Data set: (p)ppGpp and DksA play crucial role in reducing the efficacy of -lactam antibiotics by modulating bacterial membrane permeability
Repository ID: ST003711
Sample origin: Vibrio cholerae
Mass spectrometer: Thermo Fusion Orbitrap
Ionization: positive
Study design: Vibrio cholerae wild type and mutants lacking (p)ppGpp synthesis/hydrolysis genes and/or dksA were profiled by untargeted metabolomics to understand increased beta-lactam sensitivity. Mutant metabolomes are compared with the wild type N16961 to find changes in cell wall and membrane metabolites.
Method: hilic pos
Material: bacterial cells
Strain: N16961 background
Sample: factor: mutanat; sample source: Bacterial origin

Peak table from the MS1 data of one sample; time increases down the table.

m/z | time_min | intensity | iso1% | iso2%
557.0528 | 2.49 | 3.7e4 | - | -
71.0372 | 2.49 | 3.1e4 | - | -
194.0700 | 2.49 | 3.0e4 | - | -
286.0441 | 2.49 | 1.4e4 | - | -
661.0615 | 2.49 | 1.1e4 | - | -
314.5443 | 2.49 | 9.2e3 | - | -
868.0823 | 2.49 | 7.3e3 | - | -
251.0674 | 2.49 | 7.2e3 | - | -
791.5724 | 2.49 | 6.2e3 | - | -
608.0589 | 2.52 | 5.1e4 | - | -
344.0414 | 2.52 | 4.9e4 | - | -
471.5570 | 2.52 | 4.5e4 | - | -
823.0676 | 2.52 | 2.2e4 | - | -
551.5599 | 2.52 | 1.8e4 | - | -
610.0561 | 2.52 | 1.8e4 | - | -
716.5620 | 2.52 | 1.1e4 | 69 | -
676.0926 | 2.52 | 8.6e3 | - | -
556.5533 | 2.52 | 7.2e3 | - | -
668.0516 | 2.52 | 5.7e3 | - | -
456.5185 | 2.52 | 5.5e3 | - | -
442.0598 | 2.55 | 7.0e4 | 26 | -
339.0487 | 2.55 | 6.0e4 | - | -
365.5505 | 2.55 | 5.8e4 | - | -
364.5520 | 2.55 | 5.5e4 | - | -
870.0798 | 2.55 | 4.6e4 | - | -
366.5491 | 2.55 | 4.3e4 | - | -
417.5552 | 2.55 | 3.6e4 | - | -
878.0681 | 2.55 | 3.6e4 | - | -
474.5526 | 2.55 | 3.3e4 | 49 | -
470.5585 | 2.55 | 3.3e4 | - | -
505.0481 | 2.55 | 2.5e4 | - | -
982.0772 | 2.55 | 2.4e4 | - | -
874.5731 | 2.55 | 2.2e4 | 84 | -
978.0836 | 2.55 | 1.9e4 | - | -
825.0638 | 2.55 | 1.4e4 | - | -
449.0492 | 2.55 | 1.4e4 | - | -
675.0936 | 2.55 | 9.9e3 | - | -
710.5706 | 2.55 | 9.8e3 | - | -
527.5558 | 2.55 | 9.5e3 | - | -
198.0642 | 2.55 | 8.8e3 | - | -
870.5790 | 2.55 | 8.8e3 | - | -
617.5254 | 2.55 | 8.3e3 | - | -
926.0795 | 2.55 | 7.2e3 | - | -
605.5622 | 2.55 | 6.5e3 | - | -
980.5799 | 2.55 | 4.9e3 | - | -
234.0408 | 2.58 | 4.3e4 | - | -
249.0704 | 2.58 | 1.5e4 | - | -
725.0496 | 2.58 | 1.4e4 | - | -
674.0958 | 2.58 | 1.2e4 | - | -
183.0347 | 2.58 | 1.2e4 | - | -
105.0902 | 2.58 | 8.3e3 | - | -
343.0418 | 2.58 | 7.7e3 | - | -
180.0376 | 2.58 | 5.3e3 | - | -
274.2740 | 2.61 | 5.4e4 | - | -
91.9665 | 2.61 | 1.3e4 | - | -
449.3488 | 2.61 | 1.2e4 | - | -
137.0255 | 2.61 | 1.0e4 | - | -
350.5121 | 2.61 | 8.7e3 | - | -
197.9729 | 2.61 | 8.4e3 | - | -
199.9699 | 2.61 | 8.3e3 | - | -
290.0025 | 2.61 | 7.9e3 | - | -
152.0567 | 2.64 | 3.9e4 | - | -
156.9841 | 2.64 | 1.9e4 | - | -
110.0350 | 2.64 | 1.4e4 | - | -
173.0921 | 2.64 | 1.3e4 | - | -
370.1357 | 2.64 | 1.0e4 | - | -
137.0603 | 2.64 | 9.8e3 | - | -
224.0666 | 2.64 | 9.2e3 | - | -
398.1308 | 2.64 | 8.4e3 | - | -
282.1198 | 2.64 | 7.5e3 | - | -
327.1069 | 2.64 | 7.4e3 | - | -
754.9258 | 2.66 | 6.9e4 | - | -
756.9229 | 2.66 | 6.0e4 | - | -
752.9286 | 2.66 | 5.8e4 | - | -
284.0989 | 2.66 | 5.3e4 | - | -
215.1390 | 2.66 | 5.0e4 | - | -
758.9197 | 2.66 | 4.4e4 | - | -
584.9330 | 2.66 | 4.3e4 | - | -
265.1044 | 2.66 | 3.8e4 | - | -
360.2017 | 2.66 | 3.3e4 | - | -
566.9224 | 2.66 | 3.1e4 | - | -
750.9315 | 2.66 | 3.0e4 | - | -
583.9493 | 2.66 | 2.6e4 | - | -
760.9170 | 2.66 | 2.5e4 | - | -
119.0353 | 2.66 | 2.0e4 | - | -
316.2231 | 2.66 | 1.9e4 | - | -
738.9523 | 2.66 | 1.6e4 | - | -
346.2338 | 2.66 | 1.3e4 | - | -
272.1000 | 2.66 | 1.3e4 | - | -
740.9490 | 2.66 | 8.8e3 | - | -
184.0638 | 2.66 | 4.8e3 | - | -
132.1020 | 2.66 | 4.7e3 | - | -
195.0989 | 2.69 | 6.5e4 | - | -
340.1633 | 2.69 | 5.1e4 | - | -
182.1036 | 2.69 | 4.8e4 | - | -
311.0402 | 2.69 | 4.4e4 | - | -
259.1288 | 2.69 | 4.1e4 | - | -
342.2388 | 2.69 | 3.0e4 | - | -
430.8979 | 2.69 | 2.9e4 | - | -
674.9672 | 2.69 | 2.9e4 | - | -
170.0924 | 2.69 | 2.6e4 | - | -
676.9647 | 2.69 | 2.5e4 | - | -
538.2436 | 2.69 | 2.4e4 | - | -
268.1582 | 2.69 | 1.7e4 | - | -
658.9933 | 2.69 | 1.6e4 | - | -
441.3071 | 2.69 | 1.5e4 | - | -
414.9241 | 2.69 | 1.4e4 | - | -
580.7605 | 2.69 | 9.9e3 | - | -
268.1442 | 2.69 | 9.0e3 | - | -
283.1148 | 2.69 | 8.7e3 | - | -
258.2792 | 2.69 | 7.9e3 | - | -
384.1625 | 2.69 | 7.9e3 | - | -
434.8928 | 2.69 | 7.1e3 | - | -
250.1914 | 2.69 | 6.1e3 | - | -
292.0463 | 2.69 | 5.4e3 | - | -
340.9914 | 2.72 | 4.2e4 | - | -
293.0471 | 2.72 | 2.5e4 | - | -
212.9576 | 2.72 | 2.5e4 | - | -
175.9988 | 2.72 | 1.5e4 | - | -
427.0876 | 2.72 | 1.5e4 | - | -
342.9886 | 2.72 | 1.2e4 | - | -
297.0850 | 2.72 | 1.2e4 | - | -
114.0663 | 2.72 | 9.6e3 | - | -
137.0261 | 2.72 | 8.8e3 | - | -
268.1532 | 2.72 | 7.8e3 | - | -
394.9213 | 2.72 | 7.6e3 | - | -
660.9907 | 2.72 | 5.5e3 | - | -
228.1707 | 2.72 | 4.8e3 | - | -
306.8687 | 2.75 | 4.3e4 | - | -
271.0746 | 2.75 | 3.5e4 | - | -
432.8953 | 2.75 | 2.5e4 | - | -
308.8661 | 2.75 | 2.2e4 | - | -
414.2154 | 2.75 | 2.0e4 | - | -
137.1074 | 2.75 | 1.8e4 | - | -
290.8949 | 2.75 | 1.7e4 | - | -
258.1701 | 2.75 | 1.4e4 | - | -
268.0488 | 2.75 | 1.4e4 | - | -
96.9219 | 2.75 | 1.3e4 | - | -
387.2603 | 2.75 | 1.2e4 | - | -
360.1953 | 2.75 | 1.1e4 | - | -
421.3175 | 2.75 | 8.9e3 | - | -
416.9210 | 2.75 | 8.6e3 | - | -
268.1489 | 2.75 | 7.5e3 | - | -
468.2721 | 2.75 | 6.5e3 | - | -
252.1805 | 2.75 | 5.4e3 | - | -
114.8928 | 2.78 | 5.5e4 | - | -
188.0917 | 2.78 | 1.5e4 | - | -
437.9981 | 2.78 | 1.4e4 | - | -
366.2862 | 2.78 | 8.3e3 | - | -
593.2063 | 2.78 | 7.4e3 | - | -
322.2590 | 2.78 | 7.3e3 | - | -
381.2174 | 2.78 | 5.1e3 | - | -
292.0524 | 2.81 | 4.1e4 | - | -
407.0368 | 2.81 | 2.1e4 | - | -
164.0567 | 2.81 | 1.5e4 | - | -
242.1863 | 2.81 | 8.2e3 | - | -
276.2536 | 2.81 | 6.0e3 | - | -
525.2809 | 2.81 | 5.9e3 | - | -
304.7427 | 2.81 | 5.9e3 | - | -
736.9547 | 2.81 | 5.8e3 | - | -
350.1745 | 2.81 | 4.7e3 | - | -
520.1899 | 2.84 | 7.2e4 | 24 | -
453.1675 | 2.84 | 6.2e4 | 25 | -
682.3082 | 2.84 | 3.8e4 | 31 | -
775.8550 | 2.84 | 3.4e4 | - | -
777.8522 | 2.84 | 3.3e4 | - | -
779.8495 | 2.84 | 2.0e4 | - | -
815.7168 | 2.84 | 1.9e4 | - | -
227.1026 | 2.84 | 1.7e4 | - | -
269.2743 | 2.84 | 1.7e4 | - | -
771.8605 | 2.84 | 1.7e4 | - | -
266.9414 | 2.84 | 1.7e4 | - | -
268.1597 | 2.84 | 1.5e4 | - | -
778.8134 | 2.84 | 1.5e4 | - | -
318.7194 | 2.84 | 1.4e4 | - | -
176.0376 | 2.84 | 1.4e4 | - | -
759.8813 | 2.84 | 1.3e4 | - | -
188.8253 | 2.84 | 1.2e4 | - | -
780.8106 | 2.84 | 1.2e4 | - | -
468.5818 | 2.84 | 1.1e4 | - | -
137.0651 | 2.84 | 1.1e4 | - | -
781.8466 | 2.84 | 9.7e3 | - | -
761.8782 | 2.84 | 9.1e3 | - | -
784.8047 | 2.84 | 8.9e3 | - | -
364.9817 | 2.84 | 8.8e3 | - | -
81.0530 | 2.84 | 8.2e3 | - | -
452.6081 | 2.84 | 7.5e3 | - | -
805.7344 | 2.84 | 7.3e3 | - | -
408.1300 | 2.84 | 6.7e3 | - | -
408.6261 | 2.84 | 6.7e3 | - | -
452.3218 | 2.84 | 6.5e3 | - | -
340.6854 | 2.84 | 6.5e3 | - | -
330.3367 | 2.84 | 6.4e3 | - | -
454.6053 | 2.84 | 6.0e3 | - | -
763.8750 | 2.84 | 5.6e3 | - | -
195.1227 | 2.84 | 5.5e3 | - | -
246.2064 | 2.87 | 7.6e4 | 17 | -
798.7815 | 2.87 | 2.7e4 | - | -
773.8579 | 2.87 | 2.7e4 | - | -
114.8939 | 2.87 | 2.3e4 | - | -
800.7788 | 2.87 | 2.0e4 | - | -
348.1951 | 2.87 | 2.0e4 | - | -
370.1740 | 2.87 | 1.8e4 | - | -
821.7080 | 2.87 | 1.6e4 | - | -
803.7371 | 2.87 | 1.5e4 | - | -
373.2446 | 2.87 | 1.4e4 | - | -
477.3092 | 2.87 | 1.3e4 | - | -
799.7426 | 2.87 | 1.2e4 | - | -
264.7554 | 2.87 | 1.1e4 | - | -
412.6207 | 2.87 | 1.1e4 | - | -
757.8840 | 2.87 | 1.1e4 | - | -
354.2258 | 2.87 | 8.0e3 | - | -
823.7051 | 2.87 | 7.8e3 | - | -
417.2710 | 2.87 | 7.3e3 | - | -
472.5766 | 2.87 | 6.8e3 | - | -
844.6347 | 2.87 | 6.2e3 | - | -
538.3599 | 2.87 | 5.9e3 | - | -
72.0809 | 2.87 | 5.7e3 | - | -
283.2246 | 2.87 | 4.9e3 | - | -
755.8866 | 2.87 | 4.8e3 | - | -
441.3324 | 2.90 | 7.2e4 | 26 | -
166.0724 | 2.90 | 5.9e4 | - | -
189.0734 | 2.90 | 3.4e4 | - | -
143.1179 | 2.90 | 3.3e4 | - | -
796.7846 | 2.90 | 3.3e4 | - | -
794.7874 | 2.90 | 2.9e4 | - | -
253.0930 | 2.90 | 2.8e4 | - | -
275.0750 | 2.90 | 2.8e4 | - | -
308.2432 | 2.90 | 2.7e4 | 12 | -
262.7581 | 2.90 | 2.6e4 | - | -
260.7609 | 2.90 | 2.5e4 | - | -
205.0473 | 2.90 | 2.5e4 | - | -
817.7139 | 2.90 | 2.4e4 | - | -
336.6906 | 2.90 | 2.4e4 | - | -
246.1812 | 2.90 | 2.3e4 | - | -
403.2552 | 2.90 | 2.1e4 | - | -
840.6401 | 2.90 | 1.8e4 | - | -
338.6880 | 2.90 | 1.7e4 | - | -
838.6431 | 2.90 | 1.6e4 | - | -
822.6692 | 2.90 | 1.6e4 | - | -
186.8283 | 2.90 | 1.6e4 | - | -
334.6933 | 2.90 | 1.5e4 | - | -
801.7399 | 2.90 | 1.5e4 | - | -
859.5724 | 2.90 | 1.4e4 | - | -
782.8077 | 2.90 | 1.4e4 | - | -
394.6493 | 2.90 | 1.4e4 | - | -
843.5986 | 2.90 | 1.4e4 | - | -
842.6379 | 2.90 | 1.3e4 | - | -
836.6461 | 2.90 | 1.3e4 | - | -
322.7139 | 2.90 | 1.3e4 | - | -
792.7904 | 2.90 | 1.2e4 | - | -
824.6664 | 2.90 | 1.2e4 | - | -
415.1015 | 2.90 | 1.2e4 | - | -
427.2916 | 2.90 | 1.1e4 | - | -
111.0554 | 2.90 | 1.1e4 | - | -
820.6722 | 2.90 | 1.1e4 | - | -
116.8910 | 2.90 | 1.1e4 | - | -
802.7758 | 2.90 | 1.0e4 | - | -
396.6466 | 2.90 | 1.0e4 | - | -
813.7195 | 2.90 | 8.9e3 | - | -
882.4997 | 2.90 | 8.8e3 | - | -
486.5533 | 2.90 | 8.4e3 | - | -
484.5559 | 2.90 | 8.4e3 | - | -
826.6637 | 2.90 | 7.8e3 | - | -
442.2564 | 2.90 | 6.2e3 | - | -
862.5301 | 2.90 | 6.0e3 | - | -
84.0809 | 2.90 | 5.9e3 | - | -
282.2793 | 2.90 | 5.8e3 | - | -
170.8544 | 2.90 | 5.7e3 | - | -
280.1622 | 2.90 | 5.3e3 | - | -
818.6750 | 2.90 | 5.2e3 | - | -
293.1748 | 2.90 | 5.0e3 | - | -
326.1477 | 2.93 | 5.0e4 | - | -
543.2046 | 2.93 | 3.9e4 | - | -
199.1441 | 2.93 | 1.4e4 | - | -
364.1036 | 2.93 | 1.4e4 | - | -
379.1977 | 2.93 | 1.2e4 | - | -
845.5960 | 2.93 | 1.1e4 | - | -
866.5250 | 2.93 | 1.0e4 | - | -
864.5279 | 2.93 | 9.5e3 | - | -
273.1809 | 2.93 | 9.2e3 | - | -
863.5669 | 2.93 | 8.8e3 | - | -
721.5068 | 2.93 | 8.6e3 | - | -
880.5020 | 2.93 | 8.4e3 | - | -
857.5743 | 2.93 | 7.7e3 | - | -
834.6489 | 2.93 | 7.7e3 | - | -
378.6755 | 2.93 | 6.4e3 | - | -
215.1253 | 2.93 | 6.2e3 | - | -
248.7816 | 2.93 | 5.7e3 | - | -
199.2057 | 2.93 | 4.8e3 | - | -
364.1364 | 2.96 | 1.2e4 | - | -
141.1023 | 2.96 | 1.1e4 | - | -
783.6354 | 2.96 | 9.7e3 | - | -
444.2817 | 2.96 | 9.6e3 | - | -
318.1911 | 2.96 | 9.0e3 | - | -
210.1601 | 2.96 | 6.9e3 | - | -
318.2023 | 2.99 | 6.3e4 | - | -
418.2183 | 2.99 | 3.6e4 | - | -
320.1453 | 2.99 | 3.3e4 | - | -
485.9080 | 2.99 | 2.8e4 | - | -
557.8433 | 2.99 | 1.6e4 | - | -
349.1971 | 2.99 | 1.6e4 | - | -
633.7728 | 2.99 | 1.4e4 | - | -
577.8120 | 2.99 | 1.3e4 | - | -
356.1581 | 2.99 | 1.2e4 | - | -
503.8792 | 2.99 | 1.1e4 | - | -
402.1731 | 2.99 | 1.0e4 | - | -
651.7446 | 2.99 | 9.8e3 | - | -
320.0718 | 2.99 | 8.2e3 | - | -
565.2981 | 2.99 | 7.5e3 | - | -
411.1623 | 2.99 | 7.4e3 | - | -
313.9947 | 2.99 | 6.0e3 | - | -
568.2347 | 3.02 | 6.4e4 | - | -
611.1460 | 3.02 | 5.1e4 | - | -
649.1018 | 3.02 | 4.7e4 | - | -
168.0655 | 3.02 | 4.6e4 | - | -
409.9782 | 3.02 | 4.3e4 | 17 | 52
499.8845 | 3.02 | 4.3e4 | - | -
739.0081 | 3.02 | 3.7e4 | - | -
501.8819 | 3.02 | 3.5e4 | - | -
144.0655 | 3.02 | 3.1e4 | - | -
425.1070 | 3.02 | 3.0e4 | - | -
483.9107 | 3.02 | 2.7e4 | - | -
723.0344 | 3.02 | 2.7e4 | - | -
204.1844 | 3.02 | 2.6e4 | - | -
575.8144 | 3.02 | 2.4e4 | - | -
162.0583 | 3.02 | 2.4e4 | - | -
203.1773 | 3.02 | 2.0e4 | - | -
452.9710 | 3.02 | 1.6e4 | - | -
559.8404 | 3.02 | 1.6e4 | - | -
573.8172 | 3.02 | 1.5e4 | - | -
246.0973 | 3.02 | 1.1e4 | - | -
796.9665 | 3.02 | 1.1e4 | - | -
126.0550 | 3.02 | 1.0e4 | - | -
707.7055 | 3.02 | 1.0e4 | - | -
725.6763 | 3.02 | 9.3e3 | - | -
335.1578 | 3.02 | 7.8e3 | - | -
647.7497 | 3.02 | 7.6e3 | - | -
429.9476 | 3.02 | 7.2e3 | - | -
487.9057 | 3.02 | 6.1e3 | - | -
781.6382 | 3.02 | 5.5e3 | - | -
328.2230 | 3.05 | 3.8e4 | 18 | -
409.1329 | 3.05 | 2.2e4 | - | -
630.3818 | 3.05 | 1.8e4 | - | -
279.1372 | 3.05 | 1.3e4 | - | -
294.1445 | 3.05 | 1.1e4 | - | -
635.7703 | 3.05 | 8.9e3 | - | -
709.7030 | 3.05 | 7.6e3 | - | -
397.1849 | 3.08 | 3.5e4 | - | -
392.2180 | 3.08 | 2.9e4 | 25 | -
226.0822 | 3.08 | 2.7e4 | - | -
433.2656 | 3.08 | 1.3e4 | - | -
342.2638 | 3.08 | 8.2e3 | - | -
127.0727 | 3.08 | 7.5e3 | - | -
413.2758 | 3.08 | 6.7e3 | - | -
306.1459 | 3.08 | 5.3e3 | - | -
187.1441 | 3.11 | 1.6e4 | - | -
443.2863 | 3.11 | 1.4e4 | - | -
224.0907 | 3.11 | 8.8e3 | - | -
883.4599 | 3.11 | 5.9e3 | - | -
377.1456 | 3.14 | 5.8e4 | 19 | -
304.1867 | 3.14 | 4.8e4 | - | -
258.0738 | 3.14 | 4.3e4 | - | -
202.2165 | 3.14 | 3.9e4 | - | -
293.1529 | 3.14 | 3.1e4 | - | -
389.2395 | 3.14 | 2.9e4 | - | -
113.0477 | 3.14 | 1.2e4 | - | -
342.1426 | 3.14 | 1.2e4 | - | -
187.9623 | 3.14 | 5.1e3 | - | -
430.2661 | 3.14 | 5.0e3 | - | -
339.1411 | 3.17 | 5.7e4 | 16 | -
345.2132 | 3.17 | 5.6e4 | 15 | -
364.1867 | 3.17 | 3.1e4 | - | -
290.1711 | 3.17 | 2.8e4 | - | -
399.2602 | 3.17 | 2.8e4 | - | -
606.2802 | 3.17 | 2.1e4 | - | -
234.9172 | 3.17 | 2.0e4 | - | -
350.3266 | 3.17 | 1.8e4 | - | -
457.2479 | 3.17 | 1.6e4 | 23 | -
336.0705 | 3.17 | 1.5e4 | - | -
460.2768 | 3.17 | 1.4e4 | - | -
364.0985 | 3.17 | 1.3e4 | - | -
260.1856 | 3.17 | 1.0e4 | - | -
218.9432 | 3.17 | 1.0e4 | - | -
95.0241 | 3.17 | 9.7e3 | - | -
419.2499 | 3.17 | 8.2e3 | - | -
170.1036 | 3.17 | 8.0e3 | - | -
287.7799 | 3.17 | 7.6e3 | - | -
171.0279 | 3.17 | 7.1e3 | - | -
289.7772 | 3.17 | 6.2e3 | - | -
358.2074 | 3.17 | 5.4e3 | - | -
98.9189 | 3.17 | 4.7e3 | - | -
174.1852 | 3.20 | 6.7e4 | - | -
446.2609 | 3.20 | 6.4e4 | 18 | -
193.1434 | 3.20 | 6.1e4 | - | -
113.0540 | 3.20 | 4.4e4 | - | -
334.1972 | 3.20 | 3.5e4 | - | -
130.1591 | 3.20 | 3.4e4 | - | -
298.1147 | 3.20 | 2.8e4 | - | -
657.3930 | 3.20 | 2.6e4 | - | -
